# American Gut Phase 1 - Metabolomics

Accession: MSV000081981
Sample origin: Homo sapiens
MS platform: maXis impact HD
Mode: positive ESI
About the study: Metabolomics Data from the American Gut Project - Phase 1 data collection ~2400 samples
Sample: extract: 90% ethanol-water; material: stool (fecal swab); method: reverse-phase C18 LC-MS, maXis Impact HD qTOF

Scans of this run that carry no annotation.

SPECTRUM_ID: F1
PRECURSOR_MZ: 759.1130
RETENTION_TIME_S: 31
121.065, 309; 138.091, 309; 139.097, 24; 393.965, 27; 455.990, 24; 477.988, 31; 540.006, 59; 558.016, 27;
622.029, 999; 623.029, 102

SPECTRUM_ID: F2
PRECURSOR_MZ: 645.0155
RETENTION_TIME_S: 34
112.075, 849; 121.067, 824; 247.941, 524; 263.935, 524; 265.040, 849; 293.090, 599; 320.970, 599; 321.854, 550;
321.984, 599; 519.130, 524; 602.032, 874; 622.036, 599; 641.481, 924; 643.237, 999

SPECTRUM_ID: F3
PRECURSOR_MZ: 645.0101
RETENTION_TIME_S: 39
183.053, 121; 225.934, 127; 312.019, 163; 323.012, 206; 359.182, 121; 398.941, 151; 522.001, 248; 544.051, 200;
560.121, 145; 575.983, 236; 603.052, 182; 641.511, 145; 643.243, 151; 645.014, 999

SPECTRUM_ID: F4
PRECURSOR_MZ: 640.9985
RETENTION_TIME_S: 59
135.009, 354; 212.949, 303; 227.927, 367; 248.972, 329; 313.138, 354; 333.964, 354; 335.145, 354; 374.022, 303;
377.027, 303; 479.002, 417; 572.050, 367; 582.062, 303; 583.877, 303; 641.001, 999

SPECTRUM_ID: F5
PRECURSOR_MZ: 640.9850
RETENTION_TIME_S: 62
125.989, 218; 128.027, 168; 152.985, 198; 208.925, 198; 242.930, 198; 301.036, 435; 311.000, 227; 318.935, 168;
435.977, 188; 496.452, 406; 499.989, 227; 553.740, 198; 562.005, 237; 602.021, 999

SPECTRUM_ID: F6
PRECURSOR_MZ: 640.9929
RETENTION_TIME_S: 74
166.992, 537; 225.935, 426; 282.031, 370; 342.930, 351; 368.948, 518; 434.918, 426; 470.802, 351; 486.983, 426;
497.894, 462; 507.140, 389; 513.486, 777; 577.764, 389; 602.025, 999; 603.000, 389

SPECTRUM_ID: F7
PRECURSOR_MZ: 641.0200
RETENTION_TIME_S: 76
223.022, 781; 248.948, 750; 290.990, 812; 294.978, 562; 328.821, 999; 330.123, 874; 355.993, 812; 356.795, 874;
410.834, 750; 429.720, 750; 434.519, 843; 454.790, 718; 606.205, 750; 625.179, 906

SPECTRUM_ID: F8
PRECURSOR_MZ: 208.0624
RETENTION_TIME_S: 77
125.978, 67; 134.061, 56; 138.092, 50; 144.042, 209; 156.973, 45; 162.055, 999; 163.058, 52; 163.095, 75;
163.941, 47; 166.957, 62; 174.984, 41; 190.050, 153; 208.063, 146

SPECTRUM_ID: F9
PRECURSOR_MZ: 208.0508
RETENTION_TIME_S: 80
120.957, 70; 138.952, 58; 148.039, 64; 161.039, 79; 162.055, 999; 163.053, 61; 164.156, 85; 179.041, 76;
190.055, 281; 190.145, 61; 191.056, 85; 195.841, 88

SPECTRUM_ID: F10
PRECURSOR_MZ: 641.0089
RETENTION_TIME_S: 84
173.083, 656; 229.054, 780; 240.072, 874; 242.973, 749; 310.014, 718; 347.047, 656; 372.967, 718; 434.714, 687;
474.010, 843; 581.957, 624; 594.190, 812; 604.055, 718; 605.844, 999; 641.008, 937

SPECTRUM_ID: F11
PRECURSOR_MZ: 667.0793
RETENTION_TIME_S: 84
209.915, 94; 288.950, 87; 332.940, 84; 355.194, 101; 364.134, 98; 532.172, 91; 595.293, 94; 620.839, 77;
621.900, 94; 622.022, 999; 622.742, 74; 623.009, 232; 629.124, 81; 645.806, 84

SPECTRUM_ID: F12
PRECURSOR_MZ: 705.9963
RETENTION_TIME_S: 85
84.079, 60; 84.961, 72; 86.099, 75; 332.801, 112; 343.004, 66; 477.982, 60; 479.162, 55; 554.707, 89;
600.430, 55; 622.014, 118; 643.920, 72; 644.016, 999; 645.001, 181; 663.427, 60

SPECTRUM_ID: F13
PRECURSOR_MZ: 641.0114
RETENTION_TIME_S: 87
250.914, 333; 308.936, 333; 380.941, 360; 426.712, 346; 457.731, 333; 518.014, 333; 533.005, 333; 537.780, 386;
553.051, 466; 580.374, 666; 602.016, 466; 617.964, 333; 622.020, 866; 641.002, 999

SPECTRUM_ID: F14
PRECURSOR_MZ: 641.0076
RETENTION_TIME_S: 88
209.091, 277; 382.804, 241; 414.959, 421; 455.979, 217; 462.159, 361; 475.989, 289; 490.993, 277; 506.775, 277;
518.010, 433; 542.004, 217; 579.802, 289; 587.926, 301; 602.026, 397; 641.005, 999

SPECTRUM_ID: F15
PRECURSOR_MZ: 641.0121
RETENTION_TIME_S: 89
186.965, 454; 271.967, 236; 279.855, 227; 367.957, 309; 403.260, 300; 415.985, 272; 438.810, 372; 519.999, 227;
538.027, 309; 543.029, 272; 582.039, 254; 602.007, 736; 606.614, 272; 641.009, 999

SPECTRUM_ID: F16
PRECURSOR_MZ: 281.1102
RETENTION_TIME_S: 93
81.074, 58; 93.070, 55; 110.071, 130; 121.027, 58; 122.073, 64; 123.078, 432; 124.082, 72; 189.163, 113;
218.024, 91; 248.869, 58; 249.163, 58; 256.906, 66; 261.072, 91; 281.108, 999

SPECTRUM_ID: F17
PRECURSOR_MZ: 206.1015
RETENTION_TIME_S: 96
85.029, 48; 115.055, 37; 118.062, 105; 130.066, 66; 132.080, 87; 146.061, 451; 147.061, 50; 149.137, 62;
159.095, 60; 167.015, 71; 176.101, 57; 184.968, 50; 188.071, 999; 189.073, 234

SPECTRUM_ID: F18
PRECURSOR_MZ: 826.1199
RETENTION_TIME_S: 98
160.977, 98; 188.069, 144; 205.102, 107; 232.920, 92; 337.303, 89; 414.000, 89; 424.095, 86; 490.790, 107;
500.427, 89; 540.023, 80; 621.953, 107; 622.028, 999; 623.037, 270; 757.470, 92

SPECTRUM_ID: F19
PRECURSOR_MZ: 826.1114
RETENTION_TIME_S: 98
144.077, 58; 188.069, 120; 189.074, 58; 205.102, 186; 206.094, 80; 229.959, 69; 393.964, 53; 477.975, 56;
486.390, 53; 520.139, 60; 558.018, 55; 622.026, 999; 623.047, 53; 682.935, 58

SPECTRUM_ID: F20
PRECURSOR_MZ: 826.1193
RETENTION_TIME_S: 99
144.078, 56; 146.062, 54; 188.073, 179; 205.067, 71; 205.095, 316; 539.997, 69; 540.033, 62; 622.027, 999;
622.172, 66; 623.030, 251; 637.206, 69; 645.034, 54; 718.133, 66; 790.510, 56

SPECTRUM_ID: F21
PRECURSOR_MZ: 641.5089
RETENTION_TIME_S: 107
176.958, 284; 230.932, 284; 246.917, 442; 249.918, 326; 266.932, 273; 267.947, 494; 287.947, 284; 308.724, 347;
332.166, 999; 496.061, 368; 590.475, 305; 602.022, 778; 638.003, 284; 641.501, 347

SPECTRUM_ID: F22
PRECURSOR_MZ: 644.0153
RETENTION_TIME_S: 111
268.988, 63; 293.921, 50; 369.837, 52; 374.850, 59; 401.428, 69; 459.975, 44; 518.008, 44; 582.020, 105;
596.336, 67; 602.021, 226; 622.029, 73; 641.001, 196; 641.735, 82; 644.010, 999

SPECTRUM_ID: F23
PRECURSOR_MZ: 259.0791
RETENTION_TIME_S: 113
86.098, 357; 132.077, 514; 132.102, 285; 142.049, 285; 183.103, 357; 198.111, 400; 213.013, 328; 241.133, 285;
245.969, 357; 259.082, 999

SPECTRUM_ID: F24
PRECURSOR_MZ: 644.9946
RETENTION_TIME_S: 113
182.126, 683; 291.008, 578; 309.985, 736; 329.029, 526; 476.779, 973; 478.006, 763; 503.398, 789; 518.002, 736;
543.461, 631; 584.024, 947; 603.038, 605; 605.427, 605; 637.976, 999; 642.653, 867

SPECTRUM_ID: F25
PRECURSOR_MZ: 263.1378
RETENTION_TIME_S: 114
91.055, 108; 122.068, 78; 146.982, 108; 148.077, 134; 201.863, 130; 201.941, 111; 225.037, 93; 230.150, 82;
261.132, 999; 263.137, 591

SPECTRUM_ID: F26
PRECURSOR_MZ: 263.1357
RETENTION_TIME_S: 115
122.071, 111; 135.004, 63; 162.984, 55; 178.023, 91; 220.880, 43; 234.047, 116; 261.132, 999; 263.136, 644

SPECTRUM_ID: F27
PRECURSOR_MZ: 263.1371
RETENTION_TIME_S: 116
90.056, 53; 122.072, 90; 144.048, 55; 147.115, 49; 180.118, 53; 181.013, 47; 193.066, 41; 196.959, 34;
237.970, 60; 239.881, 47; 259.016, 32; 261.081, 38; 261.131, 999; 263.136, 562

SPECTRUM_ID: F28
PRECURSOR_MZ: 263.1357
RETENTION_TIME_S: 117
84.956, 31; 130.085, 30; 133.082, 33; 172.957, 30; 192.902, 23; 215.979, 23; 236.992, 24; 245.099, 25;
261.093, 42; 261.130, 999; 261.256, 50; 263.138, 201

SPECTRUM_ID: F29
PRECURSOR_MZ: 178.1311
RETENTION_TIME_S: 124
119.047, 307; 120.052, 615; 135.942, 480; 148.932, 999; 153.951, 384; 172.942, 365

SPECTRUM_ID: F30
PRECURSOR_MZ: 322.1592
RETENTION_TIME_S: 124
148.027, 143; 157.974, 121; 171.034, 110; 203.033, 110; 207.066, 165; 214.084, 203; 270.909, 154; 274.134, 126;
277.089, 187; 303.139, 999; 303.177, 165; 304.154, 192; 305.987, 110; 322.155, 368

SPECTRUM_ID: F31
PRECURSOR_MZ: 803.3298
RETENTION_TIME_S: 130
143.069, 999; 145.053, 115; 185.084, 128; 203.089, 628; 221.104, 476; 222.109, 149; 351.024, 115; 383.158, 658;
385.163, 118; 412.463, 115; 546.212, 128; 605.278, 115; 736.909, 132; 764.230, 128

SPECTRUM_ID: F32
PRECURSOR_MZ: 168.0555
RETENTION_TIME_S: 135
84.959, 267; 86.976, 67; 97.988, 62; 113.036, 137; 116.968, 59; 120.985, 73; 126.046, 75; 139.051, 154;
139.082, 65; 143.995, 57; 145.968, 86; 148.058, 70; 156.070, 105; 168.055, 999

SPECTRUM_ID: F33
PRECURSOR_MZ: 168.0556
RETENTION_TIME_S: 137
84.957, 88; 86.973, 76; 94.063, 55; 102.969, 127; 107.053, 57; 111.025, 51; 124.087, 57; 139.054, 170;
147.040, 53; 147.081, 67; 150.064, 116; 155.032, 59; 163.032, 76; 168.054, 999

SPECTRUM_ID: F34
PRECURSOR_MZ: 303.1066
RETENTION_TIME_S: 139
138.066, 150; 163.101, 102; 182.121, 102; 203.037, 97; 211.135, 106; 239.030, 73; 259.077, 126; 269.175, 69;
284.179, 122; 301.121, 154; 301.163, 106; 303.104, 999

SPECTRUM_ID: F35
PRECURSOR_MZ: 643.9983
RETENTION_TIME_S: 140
145.051, 257; 160.038, 376; 203.088, 467; 219.001, 302; 246.924, 257; 330.964, 275; 354.200, 330; 383.150, 266;
427.491, 257; 441.201, 257; 497.157, 302; 521.080, 348; 602.023, 559; 641.005, 999

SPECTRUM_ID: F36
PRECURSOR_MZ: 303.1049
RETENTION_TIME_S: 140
87.101, 55; 89.059, 67; 113.058, 62; 150.135, 58; 166.998, 60; 172.090, 62; 177.033, 51; 182.153, 60;
225.101, 67; 231.085, 134; 264.051, 58; 285.182, 51; 301.174, 58; 303.106, 999

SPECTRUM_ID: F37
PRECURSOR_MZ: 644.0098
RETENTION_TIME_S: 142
143.070, 103; 161.067, 67; 242.989, 70; 269.940, 44; 288.025, 51; 312.895, 48; 428.121, 59; 441.196, 44;
483.974, 44; 516.910, 44; 612.028, 55; 640.998, 101; 641.214, 55; 644.014, 999

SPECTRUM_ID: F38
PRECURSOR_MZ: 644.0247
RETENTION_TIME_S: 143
169.962, 470; 203.092, 999; 226.911, 720; 277.093, 720; 283.066, 470; 329.949, 441; 396.176, 426; 469.679, 485;
490.739, 514; 557.869, 470; 561.341, 470; 601.999, 455; 602.043, 823; 621.854, 470

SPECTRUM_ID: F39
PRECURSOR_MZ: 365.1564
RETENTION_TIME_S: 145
305.152, 23; 319.139, 42; 363.163, 999; 365.160, 347

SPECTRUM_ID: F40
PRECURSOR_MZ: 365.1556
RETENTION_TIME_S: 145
305.159, 57; 363.162, 999; 365.156, 358

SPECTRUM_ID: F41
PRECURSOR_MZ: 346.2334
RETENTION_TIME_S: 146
89.059, 507; 90.064, 39; 133.086, 469; 134.091, 30; 177.111, 192; 221.139, 52; 239.148, 23; 283.178, 34;
327.201, 999; 328.206, 303; 329.203, 43; 344.227, 73

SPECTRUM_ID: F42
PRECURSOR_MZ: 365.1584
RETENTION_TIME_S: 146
305.158, 96; 363.163, 999; 365.159, 168

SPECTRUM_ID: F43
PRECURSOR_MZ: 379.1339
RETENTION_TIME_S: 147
158.059, 52; 164.084, 45; 202.993, 47; 251.081, 55; 266.090, 52; 277.097, 77; 283.194, 63; 303.107, 60;
317.370, 56; 318.862, 61; 319.138, 193; 339.239, 58; 339.650, 44; 377.144, 999

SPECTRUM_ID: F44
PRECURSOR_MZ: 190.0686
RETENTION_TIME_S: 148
113.034, 70; 117.041, 72; 126.045, 131; 126.974, 59; 132.957, 59; 134.026, 76; 139.054, 279; 144.916, 49;
145.020, 105; 146.040, 68; 149.967, 70; 150.090, 57; 161.065, 365; 190.068, 999

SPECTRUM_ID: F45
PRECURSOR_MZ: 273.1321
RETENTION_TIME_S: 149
108.057, 83; 130.088, 139; 156.970, 62; 182.119, 71; 201.929, 130; 234.948, 62; 273.132, 999

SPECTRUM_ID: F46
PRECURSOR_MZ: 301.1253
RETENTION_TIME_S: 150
115.059, 53; 167.109, 53; 167.957, 58; 185.126, 66; 191.175, 47; 212.060, 47; 229.030, 53; 235.955, 53;
237.122, 43; 248.077, 45; 280.929, 47; 283.169, 47; 284.052, 49; 301.128, 999

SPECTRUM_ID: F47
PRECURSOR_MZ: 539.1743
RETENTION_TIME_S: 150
183.068, 62; 239.091, 75; 254.135, 66; 286.910, 55; 321.010, 75; 349.162, 55; 419.227, 140; 429.164, 62;
437.234, 75; 480.834, 60; 493.190, 89; 503.928, 69; 537.158, 58; 539.177, 999

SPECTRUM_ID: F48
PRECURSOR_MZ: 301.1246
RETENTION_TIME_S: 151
86.096, 38; 135.078, 41; 144.959, 37; 197.030, 54; 234.978, 50; 241.136, 37; 263.220, 38; 268.095, 59;
270.986, 48; 283.179, 37; 283.800, 43; 285.080, 40; 286.732, 56; 301.126, 999

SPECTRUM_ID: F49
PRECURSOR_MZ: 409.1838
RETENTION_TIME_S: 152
407.190, 999; 409.185, 393

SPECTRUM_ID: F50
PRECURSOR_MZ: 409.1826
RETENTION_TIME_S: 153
305.158, 23; 349.180, 93; 363.158, 24; 407.190, 999; 409.184, 586

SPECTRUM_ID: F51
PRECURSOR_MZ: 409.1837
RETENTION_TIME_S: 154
349.185, 120; 407.189, 999; 409.186, 177

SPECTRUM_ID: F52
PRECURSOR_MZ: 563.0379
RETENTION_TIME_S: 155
160.078, 24; 178.999, 20; 271.011, 32; 272.005, 22; 292.966, 22; 293.015, 999; 294.019, 135; 295.000, 46;
296.030, 22; 311.020, 30; 326.083, 24; 363.007, 30; 481.264, 156; 503.811, 27

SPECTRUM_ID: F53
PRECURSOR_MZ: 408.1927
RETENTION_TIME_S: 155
345.000, 27; 349.184, 573; 350.191, 147; 408.192, 999

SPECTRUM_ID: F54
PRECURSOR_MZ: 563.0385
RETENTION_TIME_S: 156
239.071, 29; 241.161, 28; 271.028, 28; 293.017, 999; 293.113, 32; 294.014, 130; 295.015, 37; 311.023, 130;
334.031, 28; 363.006, 52; 408.250, 37; 459.069, 29; 481.266, 173; 482.271, 35

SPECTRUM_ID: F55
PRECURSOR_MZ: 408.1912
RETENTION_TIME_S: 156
305.151, 49; 305.178, 29; 349.184, 885; 350.191, 79; 408.193, 999

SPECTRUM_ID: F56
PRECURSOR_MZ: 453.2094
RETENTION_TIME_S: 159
407.181, 21; 408.192, 31; 451.128, 44; 451.215, 963; 453.212, 999

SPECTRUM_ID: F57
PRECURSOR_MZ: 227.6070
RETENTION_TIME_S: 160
139.050, 204; 145.016, 250; 161.064, 680; 163.030, 274; 174.066, 89; 181.035, 86; 183.078, 259; 189.044, 305;
191.106, 120; 192.002, 108; 205.058, 91; 205.092, 999; 207.054, 411; 225.067, 127

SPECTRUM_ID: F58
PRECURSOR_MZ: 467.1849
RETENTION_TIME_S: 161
130.976, 59; 131.070, 70; 137.082, 61; 171.083, 93; 179.018, 70; 204.008, 75; 207.056, 104; 247.933, 61;
335.129, 66; 337.100, 61; 407.189, 172; 464.272, 79; 465.194, 920; 467.186, 999

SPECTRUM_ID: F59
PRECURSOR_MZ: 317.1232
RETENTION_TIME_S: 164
116.073, 79; 124.089, 61; 143.072, 136; 150.065, 106; 159.031, 79; 185.050, 70; 238.266, 103; 249.057, 70;
253.101, 94; 278.189, 67; 282.213, 70; 299.260, 67; 300.086, 79; 317.119, 999

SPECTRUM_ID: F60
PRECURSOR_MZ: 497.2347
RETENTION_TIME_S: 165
385.147, 23; 423.925, 29; 437.846, 29; 452.213, 44; 474.998, 22; 495.241, 999; 497.237, 887

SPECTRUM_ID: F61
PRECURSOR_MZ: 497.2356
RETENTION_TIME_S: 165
393.202, 23; 437.246, 25; 495.182, 31; 495.240, 999; 497.237, 713

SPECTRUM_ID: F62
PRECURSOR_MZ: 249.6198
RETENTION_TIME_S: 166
145.017, 272; 161.064, 278; 163.030, 159; 174.073, 213; 181.042, 75; 183.077, 252; 189.043, 115; 196.085, 201;
205.091, 596; 207.051, 238; 208.058, 87; 227.105, 999; 233.072, 330; 234.077, 117

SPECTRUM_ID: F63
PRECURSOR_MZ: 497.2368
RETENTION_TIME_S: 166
437.236, 113; 438.237, 27; 495.241, 999; 497.240, 213

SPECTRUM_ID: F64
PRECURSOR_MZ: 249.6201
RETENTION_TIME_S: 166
126.042, 99; 145.017, 386; 149.838, 97; 161.066, 355; 163.030, 201; 174.067, 91; 181.040, 80; 183.081, 122;
189.044, 218; 196.089, 173; 207.055, 674; 227.066, 78; 227.105, 999; 233.072, 215

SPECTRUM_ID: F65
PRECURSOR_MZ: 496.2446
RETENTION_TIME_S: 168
437.236, 518; 438.243, 69; 496.245, 999

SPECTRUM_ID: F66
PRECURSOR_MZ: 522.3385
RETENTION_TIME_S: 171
87.044, 37; 89.060, 489; 133.086, 465; 134.089, 20; 177.112, 222; 221.138, 63; 265.163, 42; 309.192, 27;
459.279, 33; 503.306, 999; 504.310, 214; 505.312, 63; 520.332, 899; 522.342, 55

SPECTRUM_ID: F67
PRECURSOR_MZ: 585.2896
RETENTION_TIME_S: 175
99.998, 20; 304.935, 20; 324.054, 25; 325.003, 20; 363.078, 19; 393.997, 26; 502.080, 24; 505.052, 22;
539.255, 21; 540.259, 19; 558.025, 35; 572.376, 20; 583.295, 471; 585.292, 999

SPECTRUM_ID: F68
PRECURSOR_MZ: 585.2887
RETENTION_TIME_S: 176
583.293, 999; 585.290, 890

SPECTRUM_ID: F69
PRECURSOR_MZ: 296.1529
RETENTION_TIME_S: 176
159.115, 119; 193.062, 178; 195.063, 170; 207.092, 143; 223.146, 123; 235.134, 139; 239.871, 115; 242.107, 123;
250.101, 123; 273.128, 123; 293.141, 143; 293.982, 147; 294.150, 297; 296.154, 999

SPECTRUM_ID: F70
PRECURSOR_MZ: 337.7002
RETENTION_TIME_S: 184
89.059, 941; 133.085, 599; 134.090, 272; 144.079, 541; 166.091, 602; 177.111, 498; 188.105, 999; 207.055, 498;
210.118, 248; 233.071, 312; 251.079, 522; 262.122, 202; 315.153, 376; 329.186, 477

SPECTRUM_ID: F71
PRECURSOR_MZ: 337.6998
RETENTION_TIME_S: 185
89.059, 999; 133.086, 621; 144.078, 508; 163.027, 319; 166.089, 597; 177.114, 329; 188.103, 720; 210.119, 275;
233.066, 644; 251.082, 368; 277.095, 289; 315.159, 524; 315.658, 558; 329.186, 431

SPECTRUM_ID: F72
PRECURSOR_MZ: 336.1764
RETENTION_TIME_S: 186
89.061, 999; 133.088, 665; 144.079, 665; 154.997, 189; 166.091, 468; 174.076, 248; 188.103, 586; 210.114, 417;
232.132, 208; 277.101, 370; 293.149, 319; 303.144, 216; 315.164, 224; 329.188, 413

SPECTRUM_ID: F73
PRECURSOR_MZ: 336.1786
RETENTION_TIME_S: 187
89.062, 587; 133.084, 699; 137.064, 475; 144.077, 549; 166.089, 662; 207.054, 999; 210.118, 512; 218.101, 500;
233.067, 575; 239.122, 699; 278.104, 562; 285.110, 450; 315.159, 512; 329.188, 562

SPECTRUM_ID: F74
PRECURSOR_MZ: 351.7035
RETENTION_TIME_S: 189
89.060, 999; 131.068, 66; 133.085, 671; 134.089, 66; 144.078, 524; 166.089, 335; 177.112, 178; 188.104, 280;
210.117, 220; 221.136, 89; 245.052, 74; 247.935, 69; 283.180, 100; 339.791, 66

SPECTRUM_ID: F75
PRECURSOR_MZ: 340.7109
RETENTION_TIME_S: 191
89.061, 977; 102.068, 298; 120.082, 99; 124.081, 118; 133.086, 999; 142.092, 72; 146.093, 150; 147.039, 63;
155.098, 363; 177.113, 528; 186.121, 66; 199.122, 133; 221.137, 63; 339.120, 148

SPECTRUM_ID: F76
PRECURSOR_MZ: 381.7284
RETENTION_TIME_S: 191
89.059, 711; 133.085, 999; 144.078, 524; 166.092, 820; 167.092, 120; 177.113, 366; 188.103, 406; 210.116, 410;
232.130, 284; 277.096, 124; 337.175, 126; 362.727, 120; 373.213, 504; 373.715, 232

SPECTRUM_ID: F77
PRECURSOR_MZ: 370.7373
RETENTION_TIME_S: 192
87.042, 121; 89.060, 999; 102.067, 153; 133.085, 884; 144.079, 152; 146.093, 122; 155.101, 234; 166.090, 278;
177.113, 526; 188.102, 183; 199.126, 278; 221.137, 256; 362.227, 224; 369.180, 146

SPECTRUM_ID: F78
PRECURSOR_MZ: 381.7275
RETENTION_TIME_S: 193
87.045, 135; 89.060, 999; 133.086, 967; 144.078, 229; 166.091, 317; 177.113, 206; 188.103, 355; 210.116, 238;
232.132, 421; 233.072, 133; 262.127, 133; 362.724, 158; 373.214, 578; 373.718, 241

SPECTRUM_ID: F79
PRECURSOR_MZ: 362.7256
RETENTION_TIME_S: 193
80.055, 200; 87.046, 84; 89.060, 673; 98.068, 46; 102.069, 183; 124.083, 144; 133.086, 999; 146.093, 176;
155.101, 217; 177.112, 433; 199.127, 59; 221.139, 57; 265.167, 59; 310.203, 42

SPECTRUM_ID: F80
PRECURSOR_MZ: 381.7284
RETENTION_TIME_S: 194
89.059, 946; 122.063, 200; 133.087, 999; 134.089, 137; 144.075, 239; 177.113, 795; 189.049, 232; 195.093, 200;
199.094, 204; 210.118, 633; 233.066, 215; 254.147, 186; 362.244, 172; 373.215, 306

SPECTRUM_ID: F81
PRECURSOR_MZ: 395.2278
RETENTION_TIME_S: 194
89.060, 944; 133.085, 999; 134.089, 135; 144.077, 186; 155.098, 96; 166.091, 299; 177.112, 462; 188.105, 181;
199.124, 181; 210.117, 107; 232.134, 101; 265.169, 107; 384.249, 84; 395.225, 89

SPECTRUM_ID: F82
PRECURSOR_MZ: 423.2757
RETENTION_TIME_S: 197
89.060, 953; 133.087, 999; 144.078, 613; 177.111, 227; 188.104, 322; 199.123, 216; 210.113, 255; 232.131, 198;
254.141, 266; 265.166, 369; 284.135, 202; 406.255, 496; 417.234, 397; 421.227, 294

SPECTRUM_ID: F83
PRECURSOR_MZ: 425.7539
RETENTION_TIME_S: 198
89.060, 999; 133.088, 775; 144.079, 327; 166.089, 423; 177.113, 482; 188.104, 500; 210.120, 370; 232.131, 324;
243.152, 212; 254.142, 209; 406.251, 226; 406.755, 146; 417.244, 710; 417.749, 148

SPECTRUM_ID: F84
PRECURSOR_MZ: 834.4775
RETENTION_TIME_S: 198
89.060, 43; 179.115, 39; 233.058, 39; 351.105, 48; 379.043, 44; 391.121, 38; 526.935, 38; 634.500, 38;
734.168, 39; 819.258, 42; 829.028, 37; 830.511, 46; 831.424, 58; 834.481, 999

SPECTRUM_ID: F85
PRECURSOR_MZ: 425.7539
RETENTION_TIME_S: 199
89.060, 999; 133.087, 713; 144.078, 400; 166.090, 458; 177.111, 429; 188.104, 512; 199.126, 120; 210.119, 485;
232.134, 164; 254.146, 258; 406.251, 174; 406.744, 168; 417.241, 523; 417.746, 326

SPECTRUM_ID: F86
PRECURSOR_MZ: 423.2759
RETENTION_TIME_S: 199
89.060, 883; 103.040, 301; 133.086, 999; 144.077, 322; 166.091, 268; 177.113, 373; 188.115, 182; 210.116, 325;
221.138, 253; 232.127, 364; 243.154, 212; 406.254, 346; 414.758, 173; 421.222, 388

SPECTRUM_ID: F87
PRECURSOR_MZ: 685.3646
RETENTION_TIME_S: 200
125.068, 112; 140.957, 72; 148.987, 88; 151.099, 79; 180.102, 79; 206.854, 72; 230.968, 88; 325.905, 85;
523.276, 67; 583.162, 72; 611.130, 65; 666.395, 67; 683.351, 115; 685.364, 999

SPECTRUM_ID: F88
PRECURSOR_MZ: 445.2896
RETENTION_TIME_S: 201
89.060, 999; 133.084, 576; 144.077, 285; 166.091, 486; 177.114, 272; 188.102, 207; 210.113, 221; 232.131, 253;
243.154, 214; 428.259, 329; 436.778, 239; 439.252, 624; 443.257, 196; 443.737, 177

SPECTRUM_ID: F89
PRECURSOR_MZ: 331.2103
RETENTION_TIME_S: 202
137.069, 29; 149.062, 29; 205.077, 28; 215.054, 24; 255.108, 27; 289.029, 26; 289.252, 28; 292.001, 26;
313.262, 25; 321.048, 32; 321.742, 38; 329.195, 148; 329.269, 42; 331.210, 999

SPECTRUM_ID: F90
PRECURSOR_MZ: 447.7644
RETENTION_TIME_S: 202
89.060, 999; 102.069, 234; 133.088, 787; 144.079, 212; 155.094, 169; 166.090, 316; 177.112, 327; 199.128, 372;
217.107, 172; 221.140, 356; 232.130, 166; 243.157, 367; 265.166, 200; 439.254, 260

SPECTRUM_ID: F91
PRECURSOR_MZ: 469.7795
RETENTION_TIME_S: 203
89.060, 916; 133.084, 646; 166.090, 188; 177.112, 604; 188.104, 426; 210.119, 417; 221.140, 206; 232.131, 188;
243.155, 249; 254.144, 223; 450.272, 202; 458.789, 167; 461.269, 999; 461.769, 167
